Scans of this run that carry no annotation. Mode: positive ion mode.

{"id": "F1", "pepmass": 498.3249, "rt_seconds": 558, "m_z": [498.325,476.409,475.403,459.343,458.340,457.340,456.029,436.364,435.358,399.257,327.300,326.879,319.209,285.811,267.163,192.143,171.995,116.991,99.116,98.983,97.101,87.042], "i": [6,4,5,7,13,50,4,5,18,3,3,4,6,3,9,4,4,6,4,100,4,12]}

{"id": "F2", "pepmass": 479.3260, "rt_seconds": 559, "m_z": [479.319,476.246,465.385,436.360,435.359,431.310,431.034,423.782,311.136,309.803,270.316,268.164,267.169,254.252,179.975,154.123,135.116,135.094,124.935,116.996,98.983,80.948], "i": [26,3,2,7,9,2,2,2,7,2,3,3,17,2,2,2,2,3,5,4,100,2]}

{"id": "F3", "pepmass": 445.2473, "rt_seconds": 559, "m_z": [445.241,443.333,443.296,426.310,425.371,399.239,397.160,383.347,383.001,342.200,341.192,305.956,249.095,223.158,217.032,215.181,207.203,183.049,178.056,137.129,107.972], "i": [100,54,20,6,6,18,4,8,4,5,6,5,5,6,6,6,7,7,6,6,14]}

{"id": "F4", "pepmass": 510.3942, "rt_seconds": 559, "m_z": [508.602,508.548,508.413,507.470,507.333,505.425,476.268,446.282,343.139,292.229,284.293,282.282,257.246,256.261,239.120,203.180,191.902,169.909,133.085,87.041,87.006,85.101], "i": [8,100,6,9,4,4,4,5,7,5,11,4,5,18,6,4,4,5,5,5,5,5]}

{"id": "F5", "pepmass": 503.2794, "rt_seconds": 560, "m_z": [503.279,501.335,500.320,487.275,483.407,477.385,457.268,444.331,399.185,385.201,376.147,321.171,304.794,271.321,234.170,175.953,159.078,119.085,117.092,116.102,115.960,99.077], "i": [100,5,6,6,5,5,6,6,5,6,7,6,4,5,5,8,8,6,7,5,5,13]}

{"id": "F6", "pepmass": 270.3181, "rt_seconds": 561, "m_z": [268.269,253.175,228.115,227.262,185.151,134.996,126.051], "i": [59,50,53,74,100,62,94]}

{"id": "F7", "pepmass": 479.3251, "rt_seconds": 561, "m_z": [479.323,436.366,435.357,431.337,396.988,394.217,364.165,312.129,311.137,283.170,268.180,267.884,267.171,213.143,183.206,159.121,142.949,134.087,124.936,116.996,98.983,80.973], "i": [50,5,24,2,3,4,3,3,7,5,5,3,24,3,2,3,5,2,4,3,100,3]}

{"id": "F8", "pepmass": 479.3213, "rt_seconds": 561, "m_z": [479.325,461.465,451.371,437.397,437.300,436.362,435.358,422.246,400.989,343.224,311.134,310.092,307.115,298.673,268.176,267.172,239.091,169.197,100.038,98.983,98.940,89.057], "i": [61,1,2,3,2,6,22,2,2,2,3,2,2,3,5,20,1,3,1,100,2,2]}

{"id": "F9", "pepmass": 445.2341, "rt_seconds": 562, "m_z": [443.335,443.289,442.995,429.098,414.868,400.242,399.250,372.230,298.148,268.313,249.180,228.917,215.134,203.183,203.053,178.131,152.075], "i": [100,26,12,16,18,30,50,18,12,26,16,13,18,13,12,16,12]}

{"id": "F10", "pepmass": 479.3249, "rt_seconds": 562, "m_z": [479.325,477.323,477.091,476.333,437.356,436.366,436.335,435.356,419.245,395.163,340.799,311.135,268.173,267.169,242.289,138.094,124.935,116.993,98.983,89.060,87.043,85.101], "i": [41,2,1,2,1,6,3,13,2,1,1,4,6,19,2,2,5,2,100,1,1,2]}

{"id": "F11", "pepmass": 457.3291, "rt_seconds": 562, "m_z": [455.317,455.235,419.249,413.251,411.265,370.226,320.158,290.164,289.153,286.806,284.810,247.204,237.139,219.167,190.904,121.012,115.057,90.974,90.054], "i": [52,55,45,52,80,72,100,68,42,65,47,58,45,63,60,72,72,77,50]}

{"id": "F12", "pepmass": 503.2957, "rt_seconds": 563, "m_z": [501.384,501.338,501.266,501.172,484.451,460.982,457.274,451.793,435.210,412.263,411.262,400.244,307.196,303.236,256.257,194.066,177.112,149.095,139.078,130.086,107.966,87.052], "i": [87,100,43,43,57,52,61,52,44,46,46,65,80,44,72,78,56,54,43,44,52,43]}

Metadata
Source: Homo sapiens
MS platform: maXis impact HD
Extract: 90% ethanol-water
Material: stool (fecal swab)
Method: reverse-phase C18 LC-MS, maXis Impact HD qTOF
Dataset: American Gut Phase 1 - Metabolomics
MassIVE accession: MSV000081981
